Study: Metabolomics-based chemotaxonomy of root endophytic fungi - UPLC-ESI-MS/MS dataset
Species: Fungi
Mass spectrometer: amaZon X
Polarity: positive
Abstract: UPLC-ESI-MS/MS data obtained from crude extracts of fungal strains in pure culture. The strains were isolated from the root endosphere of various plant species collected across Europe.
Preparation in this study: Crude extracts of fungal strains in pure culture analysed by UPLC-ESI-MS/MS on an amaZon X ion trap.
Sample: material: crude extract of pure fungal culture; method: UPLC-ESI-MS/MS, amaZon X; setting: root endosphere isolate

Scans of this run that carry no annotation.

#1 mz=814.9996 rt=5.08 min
797.3639	999
411.0593	711
427.0403	557
798.3096	184
425.2046	51
796.7352	39
455.1780	32

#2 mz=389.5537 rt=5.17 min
347.0896	999
371.0327	662
346.0751	332
329.0581	243
370.0713	227
348.0744	206
328.0798	162
372.0649	139
287.0686	80
179.1003	79
353.0671	65
195.0143	64
330.1245	59
345.0906	51
299.9842	50
301.0505	49
342.0732	48
327.1043	41
373.1134	34
310.9951	31
303.1139	30

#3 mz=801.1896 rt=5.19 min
411.0711	999
412.0490	174
427.0439	128
395.1180	109
413.0417	37

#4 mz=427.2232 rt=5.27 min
385.0294	999
409.0244	866
381.0547	647
290.0546	355
291.0815	325
367.0472	275
410.0304	205
386.0221	190
382.0666	171
411.0371	147
383.1174	141
366.0782	140
370.0736	100
339.0280	84
335.0607	78
271.0290	65
386.9968	62
292.0510	57
285.0672	55
408.0517	53
391.0278	50
281.0058	49

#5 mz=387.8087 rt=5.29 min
345.0468	999
347.0418	684
369.0120	575
327.0608	433
371.0645	418
329.0298	176
346.0408	131
194.9897	124
328.0555	122
370.0415	122
341.0988	110
299.0591	109
350.9765	86
353.0494	83
301.0523	67
275.0711	55
311.0859	53
343.0464	49
303.0676	47
323.0630	42
308.9854	41
317.0253	39

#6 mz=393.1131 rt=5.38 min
289.0727	999
375.0632	618
347.1055	531
307.0683	466
271.0762	314
243.0813	226
261.0947	170
349.0629	149
290.0880	140
348.0971	119
376.0984	103
179.0311	75
372.9992	72
308.0717	67
229.0077	59
253.0094	54
272.0673	45
249.0327	45
265.0122	35
331.1499	34
244.1059	33
357.1084	32

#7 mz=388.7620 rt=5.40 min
347.0800	999
348.0382	189
329.0624	173
311.0946	105
370.9975	64
283.0714	57
345.0801	37
369.0060	33

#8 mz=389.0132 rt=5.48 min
347.0841	999
369.0489	251
345.0911	193
348.0792	184
329.0861	170
371.0314	151
311.0096	85
370.0325	52
346.1318	47
327.0465	47
179.0232	41
283.0824	38
330.0967	37
372.0639	35
209.0040	33

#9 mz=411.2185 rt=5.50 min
365.0515	999
369.0226	207
366.0426	188
350.0403	111
366.9914	80
393.0285	66
370.1506	48
327.0385	45
394.9859	45
351.0783	37

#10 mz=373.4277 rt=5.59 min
331.0904	999
355.0794	640
332.0858	170
337.0460	113
356.0595	109

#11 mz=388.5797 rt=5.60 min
369.0353	999
345.0425	763
347.1144	349
370.0312	185
371.0504	182
351.0268	181
346.0960	156
327.0282	109
309.0457	92
341.0466	81
329.1096	79
311.0639	52
323.0527	47
317.0999	45
179.0681	41
313.0934	39
348.0843	31
371.9884	31
352.0324	31

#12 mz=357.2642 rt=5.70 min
235.0970	999
189.0775	551
217.0703	530
339.0513	235
171.0899	173
297.0450	153
310.9991	117
236.0450	116
199.0968	100
293.1052	79
156.9747	76
131.0321	61
147.1636	60
218.0497	60
133.1050	50
261.0688	49
161.1543	49
190.0937	44
207.1788	41
129.0335	40
297.9602	37
320.9552	36

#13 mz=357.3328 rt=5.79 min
235.0683	999
189.1106	623
217.0919	512
171.0906	209
339.0095	209
311.0771	187
133.1362	187
297.0336	181
131.1023	124
338.0723	121
177.0427	97
314.9895	94
157.0727	88
207.0408	84
340.0953	83
146.9948	80
312.9839	77
199.0999	69
236.0813	67
343.9285	66
191.1485	64
296.0534	63

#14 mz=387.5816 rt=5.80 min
345.0284	999
369.0465	862
371.0564	713
327.0470	223
346.0769	206
344.0606	144
313.0799	138
370.0494	135
317.0620	120
299.0607	118
359.0402	101
340.9999	100
351.0331	86
347.0259	83
295.0654	75
308.9718	69
355.0102	54
328.1076	52
337.0139	51
343.0834	50
314.0627	48
194.9315	45

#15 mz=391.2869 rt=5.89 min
287.0526	999
373.0652	808
305.0718	710
179.0512	452
345.0837	345
288.0411	212
374.0502	139
127.0553	120
259.0575	110
161.0240	109
372.0317	107
289.0333	106
177.0353	103
265.0384	93
306.0695	87
346.0466	76
247.0562	69
180.0529	67
347.0803	50
260.0574	48
260.9889	43
203.0163	39

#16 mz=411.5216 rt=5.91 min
327.0234	999
369.0504	452
393.0513	191
325.0377	156
291.1236	137
367.0774	123
354.0072	87
351.0412	84
365.0427	82
370.0662	82
205.0177	81
189.0215	63
203.0024	61
281.0109	55
286.9982	53
394.0770	52
371.0321	41

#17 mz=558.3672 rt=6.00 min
287.9773	999
244.0030	740
290.0083	712
523.1035	658
522.0715	420
247.9967	354
540.1699	320
242.0016	311
288.9899	309
305.9908	294
478.1071	288
269.9457	281
246.0219	262
308.0445	261
467.1931	226
463.1073	224
324.9093	222
419.1400	220
301.9355	201
410.0832	199
479.1514	195
245.0374	195

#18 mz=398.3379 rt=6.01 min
165.0449	999
189.1350	813
235.1077	526
146.9357	374
263.0103	352
282.9174	311
379.0384	302
217.1725	298
219.0086	281
272.0392	280
254.1041	259
190.0946	221
389.0699	216
355.0048	201
248.2578	157
282.2131	152
292.9226	143
145.0522	139
236.1955	136
299.2062	135
233.2935	121
242.0218	118

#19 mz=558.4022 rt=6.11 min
287.9915	999
243.9963	867
289.9956	754
522.0603	586
540.0811	566
541.0632	546
244.9985	459
246.0211	452
523.0917	446
542.0881	433
243.1128	428
248.0108	399
478.0602	391
307.8854	339
460.0713	327
306.9415	317
262.0259	316
288.9403	304
539.0933	302
479.1160	289
410.0738	287
241.9349	240

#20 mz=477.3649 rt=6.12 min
391.0875	999
327.0856	913
373.0809	800
355.0797	702
459.0973	602
261.1091	585
243.1019	542
313.0752	340
309.0825	299
331.1324	233
259.0721	221
281.0994	211
345.1108	205
328.1096	203
269.0818	201
219.0827	196
225.0665	195
392.1216	193
356.0685	187
271.0817	178
329.1086	176
337.0467	167

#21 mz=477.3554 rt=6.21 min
391.0799	999
373.0734	932
327.0760	841
243.0590	681
459.1019	651
355.0744	637
261.1123	508
313.0855	329
309.1125	312
285.0806	279
460.0373	267
269.0750	261
331.1149	251
195.0833	249
219.0435	224
337.0707	220
259.0380	210
287.0805	204
345.0976	183
281.0628	176
295.0180	172
329.0667	169

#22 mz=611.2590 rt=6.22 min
593.0722	999
489.0492	927
327.0608	639
569.0751	460
525.0864	459
507.0589	446
209.0160	311
594.0603	305
395.0780	283
347.0630	262
575.0742	227
328.0929	210
490.0542	199
465.0945	144
570.0966	132
483.0794	122
508.0896	117
329.0527	117
526.0389	111
591.0951	108
299.0993	102
281.0939	94

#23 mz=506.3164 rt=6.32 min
367.1573	999
489.1925	840
488.1759	377
201.9883	376
349.1527	295
368.2168	247
490.2501	186
173.0695	166
321.1501	163
307.1588	129
295.1154	124
339.1819	120
386.1219	116
337.1317	116
319.1113	115
148.0391	114
385.1180	110
419.0512	109
421.1037	94
458.1390	94
331.1568	82
211.1009	77

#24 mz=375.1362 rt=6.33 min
163.0394	999
289.0644	523
127.0342	150
249.0390	128
164.0703	116
290.0525	116
331.0674	71
151.0991	63
357.0627	36

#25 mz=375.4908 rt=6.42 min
163.0557	999
289.0560	517
291.0647	510
333.1502	222
249.0670	173
290.0916	146
126.9859	139
273.0802	108
356.0637	105
357.1456	96
205.0270	73
151.0355	69
247.0720	67
358.0945	64
177.0624	59
248.7849	56
314.0433	47
249.9944	46
164.0493	44
175.1156	36
153.0842	34

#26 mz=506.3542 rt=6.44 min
489.1754	999
490.2001	159
487.0735	149
488.1935	121
367.1500	114
385.1106	109
349.1435	95
201.9912	90
262.9750	87
441.9481	74
162.0358	63
386.1369	61
216.0161	58
337.1404	53
401.0891	50
470.1248	50
148.0371	44
473.1140	43
442.9676	42
319.1770	35
203.0498	34
421.1339	33

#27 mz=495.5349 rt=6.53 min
275.0894	999
330.0776	847
477.1362	789
261.0742	554
479.1826	276
331.1346	188
478.1581	120
276.0539	119
261.9956	70
263.0816	67
145.0390	60
288.0426	59
340.0037	58
411.0752	55
332.0888	54
460.1573	49
233.0890	48
386.0681	41
314.1690	40
302.1125	39
461.1127	36
287.0796	34

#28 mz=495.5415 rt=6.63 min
275.0767	999
330.0581	954
477.1336	830
261.0591	610
478.1282	197
276.0563	188
479.1172	187
331.0005	172
263.1034	111
262.0465	102
302.1035	100
287.9998	97
460.1260	90
313.0546	78
390.2941	46
232.9737	42
433.1667	42
432.1964	42
346.9945	38
435.1742	33
393.0742	33
411.0775	32

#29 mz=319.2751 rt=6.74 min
181.0097	999
165.0326	357
251.0362	287
287.0569	117
182.0451	85
166.0581	48
259.0637	40
252.1192	36

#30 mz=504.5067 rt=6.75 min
365.1456	999
383.1148	943
347.1029	494
199.0518	471
201.9475	447
486.1783	412
173.0555	403
384.1342	348
320.0858	282
187.1193	255
348.0835	254
148.0199	232
305.1005	223
321.1002	210
213.0247	197
237.0508	195
195.0389	189
323.1726	187
200.0721	179
309.1059	166
337.1151	160
397.9674	143

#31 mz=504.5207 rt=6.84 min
365.1076	999
383.1295	894
347.1197	641
489.1666	507
202.0022	477
199.0638	464
486.1745	438
367.0663	377
148.0137	300
366.1716	272
321.1296	266
173.0235	244
384.1091	215
187.1504	190
287.1460	175
195.0771	159
293.9393	153
348.1068	148
183.1424	142
293.0963	141
185.0198	138
335.0885	134

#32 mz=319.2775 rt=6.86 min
181.0059	999
165.0323	401
251.0695	306
221.0453	106
287.0634	101
181.9748	63
301.0522	48
166.0655	37

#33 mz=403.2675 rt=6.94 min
209.0009	999
194.9983	427
208.0731	153
210.0052	117
195.9939	55
361.0589	49

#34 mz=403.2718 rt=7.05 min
209.0093	999
195.0215	364
208.0501	134
210.0052	117
361.0060	82
385.0390	70
196.0226	42
343.0725	39

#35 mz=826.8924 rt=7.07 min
425.0400	999
423.0497	157
807.1571	138
741.1083	88
631.0121	71
808.2226	66
809.2009	65
617.0068	37
765.1561	34
633.0760	34
793.0543	31

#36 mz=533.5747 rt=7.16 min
515.1415	999
429.1670	339
516.1329	284
487.2084	273
411.1465	166
447.1792	144
497.1574	109
430.1754	98
488.2366	96
517.1499	93
412.2101	60
179.0764	41
383.1999	35

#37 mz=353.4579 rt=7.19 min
214.9462	999
285.0158	815
165.0413	619
320.9904	185
286.9986	185
216.9911	182
285.9731	133
215.9985	86
166.0518	60
323.0017	47
311.0273	45
322.0254	30

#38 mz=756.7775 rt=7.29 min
504.1897	999
383.1755	309
400.1125	275
365.0943	172
505.1992	164
506.2171	105
384.1384	104
347.1567	97
294.0227	85
487.1605	84
401.0893	69
279.1379	67
301.9923	60
450.2355	59
305.1331	59
486.1426	58
303.1468	57
468.1354	55
403.1003	53
319.0544	51
251.1593	51
291.0773	46

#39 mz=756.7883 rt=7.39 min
504.1667	999
383.1644	502
400.1591	356
505.1698	335
365.1275	281
454.1353	195
722.1705	186
738.3655	151
486.1377	121
347.1641	106
737.1120	90
384.1281	88
401.1992	86
239.1067	81
455.1864	73
739.2193	73
366.1299	70
723.0818	67
294.0255	65
456.1459	54
279.1006	51
251.0716	49

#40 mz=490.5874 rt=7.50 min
369.1553	999
201.9995	793
474.2164	617
370.1390	231
273.1982	183
456.2395	154
148.0056	127
429.2272	116
442.1794	96
321.1402	96
160.0225	82
187.1613	55
339.0942	55
471.1444	54
390.1445	53
162.0456	48
461.1785	48
430.2698	47
255.2242	46
296.1353	45
351.1832	45
199.1861	44

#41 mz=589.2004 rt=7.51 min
259.0016	999
571.0289	680
572.0173	218
259.9901	164
312.9612	156
529.0038	140
527.0267	134
215.9944	119
556.9849	97
246.9969	95
275.0051	66
331.0188	59
573.0654	57
543.0075	51
217.0170	50
313.9440	47
530.0673	42
511.0194	37
557.9811	34
561.0015	33
243.9969	32
230.9915	32

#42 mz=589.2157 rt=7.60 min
259.0213	999
571.0357	617
556.9860	251
572.0220	210
313.0165	203
529.0017	193
260.0468	157
215.9897	111
247.0113	105
527.0442	101
542.9902	95
557.9761	92
530.0027	89
231.0232	81
572.9841	78
560.9980	74
287.0556	54
275.0495	49
285.0198	45
513.0641	43
313.9781	37
511.0335	36

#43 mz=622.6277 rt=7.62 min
604.3057	999
605.2900	296
407.1774	255
594.2609	253
523.3083	215
576.3195	205
550.2870	197
539.0497	182
586.3127	165
505.2732	132
389.1625	110
577.3470	109
578.3206	100
588.8867	92
560.3105	90
587.3813	89
604.9860	80
425.1916	73
408.1442	64
595.4047	64
306.1771	61
324.1223	58

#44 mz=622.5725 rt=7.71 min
604.2973	999
588.9811	733
602.9812	471
589.9790	378
605.2393	312
576.3332	237
586.2703	233
571.0859	215
594.2698	207
407.1582	171
577.2488	167
550.3048	144
578.3323	136
523.2699	131
505.3099	126
302.0987	126
561.9509	112
606.4166	105
324.0887	105
317.0092	103
287.0425	103
237.0680	96

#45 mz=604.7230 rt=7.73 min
517.0929	999
585.0237	976
587.0066	807
557.0776	609
519.0574	576
559.0707	494
518.0643	379
585.9769	349
499.1040	326
339.0010	287
459.0484	270
558.0587	268
571.0145	263
572.9701	221
389.0520	211
501.0367	211
588.0438	199
527.0077	190
528.9841	169
500.0500	153
545.0032	153
303.0082	152

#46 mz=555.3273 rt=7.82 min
179.0514	999
273.0392	798
265.0231	750
537.0472	510
411.0667	230
536.6208	210
161.0339	207
428.0352	148
325.0113	146
299.0156	137
451.1098	121
433.0875	113
180.0794	99
265.9769	97
274.0399	85
272.0017	76
412.0769	51
535.8268	44
535.1529	43
409.0254	42
452.0414	42
383.1342	41

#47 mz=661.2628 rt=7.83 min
610.9784	999
611.9979	380
628.9832	354
582.9778	162
642.9659	115
629.9750	87
352.9951	81
584.0324	79
612.9481	64
599.0746	61
630.9860	30

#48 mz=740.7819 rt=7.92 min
488.1678	999
367.1437	994
489.1688	351
400.1006	273
368.1852	272
349.1530	101
401.1723	81
454.1707	70
470.2142	59
722.3085	50
369.2236	43
294.0297	43
331.1582	42
460.2719	41
201.9187	39
490.1670	39
360.1156	36
332.1776	35
471.2000	35
287.2090	34
321.1021	33
245.1573	32

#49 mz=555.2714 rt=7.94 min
537.0538	999
273.0572	573
179.0362	438
264.9842	421
274.0364	215
299.0322	199
411.0581	191
538.0688	178
536.5072	153
451.0992	145
325.1233	114
427.9675	96
536.1245	96
341.0305	90
161.0271	83
265.9845	78
435.0528	57
468.0856	55
180.0644	51
511.1988	51
326.9284	50
522.7112	48

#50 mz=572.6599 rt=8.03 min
554.2744	999
536.2412	449
555.2647	320
537.2888	179
544.3241	66
518.2635	61
556.3130	53
520.2532	44
538.2772	41
519.2019	38
256.1258	34
473.2922	31

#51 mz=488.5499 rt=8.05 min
367.1391	999
202.0025	481
368.1304	395
349.1066	163
191.0761	134
148.0441	97
350.0208	91
213.0956	87
470.1609	87
172.9292	86
251.0456	79
280.0093	77
307.1021	71
162.0081	67
216.0186	60
173.1927	59
254.0510	56
239.0992	55
257.1639	52
157.0231	51
242.0399	49
171.1686	45

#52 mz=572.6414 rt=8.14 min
554.3081	999
555.9956	617
536.2982	512
555.2783	266
540.9901	232
511.0570	212
556.9767	206
537.2839	171
539.0286	76
519.2499	76
512.0884	58
544.3362	52
518.2644	52
541.9598	48
557.9666	44
526.3280	42
539.9861	40
538.2872	33
497.0096	31

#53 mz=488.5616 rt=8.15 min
367.1519	999
201.9896	295
368.1490	196
349.1328	177
148.0059	150
172.9766	131
369.1674	123
162.0240	114
215.9942	99
201.0772	81
227.0403	79
171.1091	76
145.1128	72
267.0792	58
203.9919	56
331.1593	56
401.1078	53
295.0897	51
287.1598	48
191.0712	47
385.1926	46
453.2959	46

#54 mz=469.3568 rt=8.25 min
299.2340	999
270.0854	269
171.0427	213
300.2314	178
451.2144	42

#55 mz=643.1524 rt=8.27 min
599.2104	999
625.1216	894
448.9701	785
622.9776	455
624.2637	444
623.2379	441
556.2324	426
581.9893	302
608.9807	289
537.2126	287
555.2402	275
626.9429	270
196.0626	247
557.0703	247
634.8036	235
623.8923	230
606.1375	219
626.1329	219
489.3347	214
511.1938	212
567.3676	210
578.9791	193

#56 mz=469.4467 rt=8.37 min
299.2076	999
270.0640	295
171.0482	244
300.2358	154
451.2555	56
452.2835	31

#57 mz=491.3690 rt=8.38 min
474.2878	999
473.2711	831
432.2503	295
475.2612	241
456.2840	227
192.9824	185
264.1145	167
433.2399	77
457.2757	61
455.2635	54
265.0898	49
151.9838	45
476.2541	37
292.0831	35
369.2353	33
414.2957	30

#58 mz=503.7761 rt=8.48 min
485.1968	999
201.0089	497
285.1576	273
486.1776	267
488.2657	179
467.1831	167
487.2073	136
267.1564	134
225.1444	97
339.1815	84
202.0460	64
249.1064	60
286.1373	57
446.2910	53
239.1409	51
455.1515	49
468.1770	49
279.1255	47
409.1738	45
321.1130	44
303.1080	42
278.0638	42

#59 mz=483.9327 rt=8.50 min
313.2415	999
284.1078	333
315.2616	274
171.0501	259
314.2317	208
467.3117	68
285.1223	55
256.0536	34
270.0830	31
465.3447	31

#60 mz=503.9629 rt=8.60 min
488.2648	999
487.2858	790
485.1863	374
446.2921	287
278.1157	254
201.0227	241
489.2679	147
486.1717	140
470.3051	116
285.1210	111
267.1134	89
447.2906	84
445.3562	81
193.0691	79
428.2225	62
470.9986	60
467.2449	59
339.0520	57
249.1059	50
495.1944	45
225.1756	43
169.0627	38

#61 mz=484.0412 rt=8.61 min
313.2467	999
315.2563	293
284.1116	272
171.0367	234
314.2637	179
467.3156	70
466.2362	53
285.1055	48
432.9936	38

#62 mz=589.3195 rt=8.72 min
571.0114	999
572.0165	359
511.0154	244
561.0355	133
530.0559	132
529.0072	109
287.0259	102
468.9765	88
573.0360	82
313.0415	80
556.9818	77
288.0167	75
562.0752	57
259.0369	53
512.0674	51
501.0043	41
470.0053	36
558.0214	33
483.0031	33
473.1069	33
512.9691	30

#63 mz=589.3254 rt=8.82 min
571.0187	999
572.0007	274
511.0298	179
529.0527	162
287.0080	146
529.9867	133
561.0195	104
287.9936	95
556.9623	88
573.0060	79
512.0150	71
259.0458	61
561.9816	48
442.0061	39
469.0522	38
496.9956	37
312.9445	36
246.9815	35
530.9681	33
501.0146	32
512.9912	31
